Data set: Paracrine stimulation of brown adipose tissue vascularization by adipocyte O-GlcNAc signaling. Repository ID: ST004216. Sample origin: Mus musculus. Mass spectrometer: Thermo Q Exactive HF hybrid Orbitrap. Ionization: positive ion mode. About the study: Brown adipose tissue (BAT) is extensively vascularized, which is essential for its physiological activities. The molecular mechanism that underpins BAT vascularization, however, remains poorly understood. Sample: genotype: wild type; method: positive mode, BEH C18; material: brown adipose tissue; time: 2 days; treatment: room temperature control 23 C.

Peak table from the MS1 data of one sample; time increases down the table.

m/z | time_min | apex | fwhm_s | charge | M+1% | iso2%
176.1284 | 9.77 | 2.9e5 | 182 | - | - | -
359.1666 | 9.78 | 4.8e6 | 3 | 1 | 19 | 46
287.2366 | 9.78 | 3.7e6 | 2 | - | - | -
358.1697 | 9.78 | 1.3e6 | 2 | - | - | -
221.1538 | 9.78 | 1.2e6 | 2 | - | - | -
349.2112 | 9.78 | 1.1e6 | 2 | - | - | -
235.1693 | 9.78 | 9.7e5 | 3 | - | - | -
283.2751 | 9.78 | 6.3e5 | 3 | - | - | -
269.2263 | 9.78 | 4.9e5 | 2 | - | - | -
207.1382 | 9.78 | 4.1e5 | 3 | - | - | -
313.2347 | 9.78 | 3.6e6 | 2 | - | - | -
522.5979 | 9.78 | 6.0e5 | 3 | - | - | -
129.0912 | 9.78 | 4.4e5 | 175 | - | - | -
127.1119 | 9.78 | 4.2e5 | 3 | - | - | -
420.3448 | 9.78 | 3.0e5 | 2 | - | - | -
398.3626 | 9.79 | 5.6e5 | 3 | - | - | -
600.4666 | 9.79 | 4.8e5 | 3 | - | - | -
106.0864 | 9.80 | 3.2e6 | 9 | - | - | -
337.2048 | 9.80 | 2.0e6 | 4 | 1 | 20 | -
333.1714 | 9.80 | 1.3e6 | 4 | - | - | -
321.2273 | 9.80 | 1.3e6 | 4 | - | - | -
583.4576 | 9.80 | 1.2e6 | 3 | 1 | 48 | -
561.4878 | 9.80 | 1.2e6 | 3 | - | - | -
188.1283 | 9.80 | 1.1e6 | 6 | - | - | -
366.1850 | 9.80 | 1.0e6 | 4 | - | - | -
365.1998 | 9.80 | 9.1e5 | 4 | - | - | -
283.2632 | 9.80 | 5.5e5 | 5 | - | - | -
354.2999 | 9.80 | 4.6e5 | 2 | - | - | -
81.0700 | 9.80 | 3.5e5 | 4 | - | - | -
293.2472 | 9.80 | 3.4e5 | 6 | - | - | -
211.1442 | 9.80 | 3.3e5 | 3 | - | - | -
339.1624 | 9.81 | 4.3e6 | 4 | 1 | 19 | 14
303.2168 | 9.81 | 3.8e6 | 4 | 1 | 15 | 14
172.1334 | 9.81 | 3.4e6 | 4 | 1 | 10 | -
245.2264 | 9.81 | 3.3e6 | 2 | 1 | 16 | -
615.4062 | 9.81 | 3.1e6 | 3 | 1 | 37 | -
335.2429 | 9.81 | 2.8e6 | 4 | 1 | 23 | 12
338.3415 | 9.81 | 2.6e6 | 4 | 1 | 24 | -
211.1693 | 9.81 | 2.6e6 | 2 | 1 | 12 | -
109.1013 | 9.81 | 2.0e6 | 4 | - | - | -
395.2556 | 9.81 | 1.9e6 | 2 | - | - | -
95.0856 | 9.81 | 1.5e6 | 6 | - | - | -
363.3079 | 9.81 | 1.5e6 | 3 | - | - | -
179.1432 | 9.81 | 1.4e6 | 3 | - | - | -
614.4100 | 9.81 | 1.4e6 | 3 | - | - | -
351.2205 | 9.81 | 1.3e6 | 4 | 1 | 17 | -
225.1851 | 9.81 | 1.3e6 | 3 | - | - | -
185.1538 | 9.81 | 1.2e6 | 3 | - | - | -
197.1538 | 9.81 | 1.2e6 | 3 | - | - | -
207.1745 | 9.81 | 1.1e6 | 2 | - | - | -
199.1695 | 9.81 | 1.1e6 | 3 | - | - | -
111.1170 | 9.81 | 1.1e6 | 15 | - | - | -
97.1013 | 9.81 | 8.9e5 | 3 | - | - | -
297.2788 | 9.81 | 8.8e5 | 3 | - | - | -
165.1276 | 9.81 | 8.4e5 | 3 | - | - | -
167.1432 | 9.81 | 8.3e5 | 3 | - | - | -
153.1275 | 9.81 | 8.2e5 | 5 | - | - | -
279.2318 | 9.81 | 8.1e5 | 4 | - | - | -
170.1177 | 9.81 | 7.9e5 | 4 | - | - | -
183.1380 | 9.81 | 7.7e5 | 3 | - | - | -
155.1068 | 9.81 | 7.2e5 | 3 | - | - | -
591.4964 | 9.81 | 7.1e5 | 3 | 1 | 31 | -
171.1381 | 9.81 | 7.0e5 | 3 | - | - | -
337.2347 | 9.81 | 7.0e5 | 5 | - | - | -
617.5112 | 9.81 | 6.3e5 | 4 | - | - | -
169.1225 | 9.81 | 6.0e5 | 3 | - | - | -
157.1225 | 9.81 | 5.9e5 | 3 | - | - | -
83.0856 | 9.81 | 5.5e5 | 4 | - | - | -
114.0663 | 9.81 | 5.5e5 | 3 | - | - | -
149.1327 | 9.81 | 5.4e5 | 9 | - | - | -
132.1021 | 9.81 | 5.3e5 | 43 | - | - | -
181.1589 | 9.81 | 5.3e5 | 3 | - | - | -
119.0857 | 9.81 | 4.7e5 | 5 | - | - | -
125.1326 | 9.81 | 4.5e5 | 3 | - | - | -
295.2629 | 9.81 | 4.5e5 | 4 | - | - | -
151.1119 | 9.81 | 4.4e5 | 4 | - | - | -
70.3107 | 9.81 | 4.4e5 | 2 | - | - | -
147.1169 | 9.81 | 4.2e5 | 3 | - | - | -
239.2006 | 9.81 | 3.9e5 | 2 | - | - | -
107.0856 | 9.81 | 3.8e5 | 9 | - | - | -
136.0619 | 9.81 | 3.7e5 | 5 | - | - | -
165.1640 | 9.81 | 3.4e5 | 3 | - | - | -
143.1068 | 9.81 | 3.4e5 | 4 | - | - | -
465.2979 | 9.81 | 3.1e5 | 3 | - | - | -
137.0963 | 9.81 | 3.1e5 | 8 | - | - | -
323.1870 | 9.81 | 2.9e5 | 3 | - | - | -
179.1796 | 9.81 | 2.7e5 | 2 | - | - | -
308.2946 | 9.82 | 3.6e6 | 3 | 1 | 22 | -
270.2791 | 9.82 | 3.6e6 | 3 | 1 | 19 | -
193.1590 | 9.82 | 3.0e6 | 3 | 1 | 13 | -
226.1803 | 9.82 | 2.0e6 | 3 | 1 | 8 | -
244.1908 | 9.82 | 1.9e6 | 3 | - | - | -
175.1484 | 9.82 | 1.5e6 | 2 | - | - | -
266.1726 | 9.82 | 1.5e6 | 4 | 1 | 12 | -
243.1955 | 9.82 | 1.1e6 | 2 | - | - | -
323.2581 | 9.82 | 9.5e5 | 3 | - | - | -
452.3138 | 9.82 | 5.4e5 | 3 | - | - | -
210.1855 | 9.82 | 5.1e5 | 2 | - | - | -
314.3053 | 9.82 | 4.3e5 | 4 | - | - | -
133.1013 | 9.82 | 4.1e5 | 3 | - | - | -
297.2425 | 9.82 | 3.7e5 | 5 | - | - | -
362.1906 | 9.82 | 3.5e5 | 4 | - | - | -
128.0707 | 9.82 | 3.4e5 | 8 | - | - | -
183.1745 | 9.82 | 3.2e5 | 3 | - | - | -
105.0700 | 9.82 | 3.1e5 | 7 | - | - | -
97.0649 | 9.82 | 2.9e5 | 21 | - | - | -
421.7828 | 9.83 | 4.7e6 | 2 | 2 | 47 | -
104.1071 | 9.83 | 3.0e6 | 3 | - | - | -
543.3455 | 9.83 | 2.3e6 | 2 | - | - | -
530.3799 | 9.83 | 2.1e6 | 2 | - | - | -
330.2766 | 9.83 | 1.8e6 | 4 | - | - | -
250.1778 | 9.83 | 1.7e6 | 3 | - | - | -
429.7688 | 9.83 | 1.5e6 | 2 | 2 | 52 | -
562.3277 | 9.83 | 1.3e6 | 3 | 1 | 25 | -
292.2609 | 9.83 | 1.2e6 | 2 | - | - | -
131.0911 | 9.83 | 1.0e6 | 2 | - | - | -
413.7940 | 9.83 | 1.0e6 | 2 | 2 | 53 | -
136.5865 | 9.83 | 9.0e5 | 2 | - | - | -
131.0927 | 9.83 | 8.2e5 | 2 | - | - | -
429.2707 | 9.83 | 8.0e5 | 2 | - | - | -
221.1751 | 9.83 | 8.0e5 | 2 | - | - | -
252.2170 | 9.83 | 4.4e5 | 117 | - | - | -
184.0736 | 9.83 | 3.7e5 | 2 | - | - | -
311.1852 | 9.83 | 2.9e5 | 6 | - | - | -
131.1069 | 9.84 | 7.2e5 | 211 | - | - | -
289.6486 | 9.84 | 5.9e5 | 3 | - | - | -
406.3292 | 9.84 | 3.4e5 | 3 | - | - | -
139.1119 | 9.84 | 3.2e5 | 79 | - | - | -
384.3472 | 9.84 | 3.1e5 | 3 | - | - | -
141.9588 | 9.85 | 4.0e6 | 2 | - | - | -
385.1825 | 9.85 | 1.2e6 | 3 | - | - | -
504.3067 | 9.85 | 1.2e6 | 4 | 1 | 28 | -
369.2101 | 9.85 | 1.0e6 | 3 | - | - | -
281.6626 | 9.85 | 7.2e5 | 3 | 2 | 28 | -
387.1827 | 9.85 | 5.4e5 | 2 | - | - | -
369.2189 | 9.85 | 4.1e5 | 2 | - | - | -
384.1855 | 9.85 | 3.3e5 | 2 | - | - | -
241.1775 | 9.86 | 5.7e5 | 10 | - | - | -
375.2269 | 9.86 | 5.4e5 | 2 | - | - | -
400.7593 | 9.86 | 3.4e5 | 3 | - | - | -
432.2776 | 9.87 | 5.1e5 | 3 | - | - | -
269.2475 | 9.87 | 4.3e5 | 3 | - | - | -
260.6392 | 9.87 | 3.1e5 | 2 | - | - | -
307.1943 | 9.87 | 1.3e6 | 2 | - | - | -
323.1667 | 9.87 | 1.0e6 | 2 | - | - | -
550.3877 | 9.87 | 6.1e5 | 2 | - | - | -
296.2947 | 9.87 | 5.2e5 | 8 | - | - | -
322.1697 | 9.87 | 4.1e5 | 2 | - | - | -
323.2430 | 9.87 | 4.0e5 | 2 | - | - | -
355.1930 | 9.87 | 3.4e5 | 2 | - | - | -
163.9877 | 9.88 | 6.0e5 | 10 | - | - | -
222.1830 | 9.88 | 3.0e5 | 2 | - | - | -
242.2116 | 9.89 | 4.3e6 | 3 | 1 | 14 | -
250.1778 | 9.89 | 2.1e6 | 3 | 1 | 14 | -
130.9877 | 9.89 | 9.0e5 | 10 | - | - | -
221.1752 | 9.89 | 8.2e5 | 3 | - | - | -
127.9795 | 9.89 | 7.7e5 | 10 | - | - | -
424.2825 | 9.89 | 6.4e5 | 3 | 1 | 25 | -
431.3844 | 9.89 | 6.4e5 | 4 | - | - | -
625.5880 | 9.89 | 5.6e5 | 2 | - | - | -
198.1855 | 9.89 | 5.1e5 | 3 | - | - | -
129.9799 | 9.89 | 4.0e5 | 8 | - | - | -
362.3029 | 9.89 | 3.9e5 | 4 | - | - | -
132.9832 | 9.89 | 3.3e5 | 10 | - | - | -
220.1674 | 9.89 | 3.2e5 | 3 | - | - | -
291.1114 | 9.89 | 2.8e5 | 8 | - | - | -
367.2818 | 9.90 | 9.9e5 | 3 | - | - | -
647.5702 | 9.90 | 9.6e5 | 3 | 1 | 36 | -
118.9792 | 9.90 | 8.6e5 | 8 | - | - | -
106.9639 | 9.90 | 3.9e5 | 8 | - | - | -
329.2450 | 9.91 | 4.3e6 | 2 | 1 | 19 | -
361.1824 | 9.91 | 4.1e6 | 2 | 1 | 19 | 33
345.2100 | 9.91 | 3.9e6 | 3 | 1 | 21 | -
324.2896 | 9.91 | 2.1e6 | 2 | 1 | 21 | -
329.2326 | 9.91 | 1.6e6 | 2 | 1 | 20 | 10
360.1854 | 9.91 | 1.1e6 | 3 | 1 | 24 | 70
351.2269 | 9.91 | 1.1e6 | 3 | 1 | 19 | -
365.1782 | 9.91 | 5.1e5 | 3 | - | - | -
145.0473 | 9.91 | 3.1e5 | 6 | - | - | -
173.9850 | 9.92 | 1.1e6 | 10 | - | - | -
175.9855 | 9.92 | 9.9e5 | 11 | - | - | -
166.9851 | 9.92 | 8.3e5 | 10 | - | - | -
337.2710 | 9.92 | 4.3e5 | 3 | - | - | -
145.0348 | 9.92 | 3.1e5 | 7 | - | - | -
172.9881 | 9.92 | 3.1e5 | 9 | - | - | -
168.9806 | 9.92 | 3.1e5 | 10 | - | - | -
132.9584 | 9.93 | 3.6e6 | 10 | - | - | -
131.9615 | 9.93 | 2.3e6 | 10 | - | - | -
101.0085 | 9.93 | 2.2e6 | 10 | - | - | -
133.0347 | 9.93 | 2.1e6 | 10 | 1 | 12 | 15
161.0123 | 9.93 | 1.8e6 | 7 | - | - | -
140.9619 | 9.93 | 1.7e6 | 10 | - | - | -
164.9847 | 9.93 | 1.1e6 | 10 | - | - | -
134.9588 | 9.93 | 1.0e6 | 10 | - | - | -
119.0191 | 9.93 | 1.0e6 | 10 | 1 | 14 | 13
98.9615 | 9.93 | 8.8e5 | 11 | - | - | -
97.9689 | 9.93 | 8.4e5 | 10 | - | - | -
159.9693 | 9.93 | 7.5e5 | 11 | - | - | -
134.9966 | 9.93 | 7.2e5 | 10 | - | - | -
176.9847 | 9.93 | 7.2e5 | 8 | - | - | -
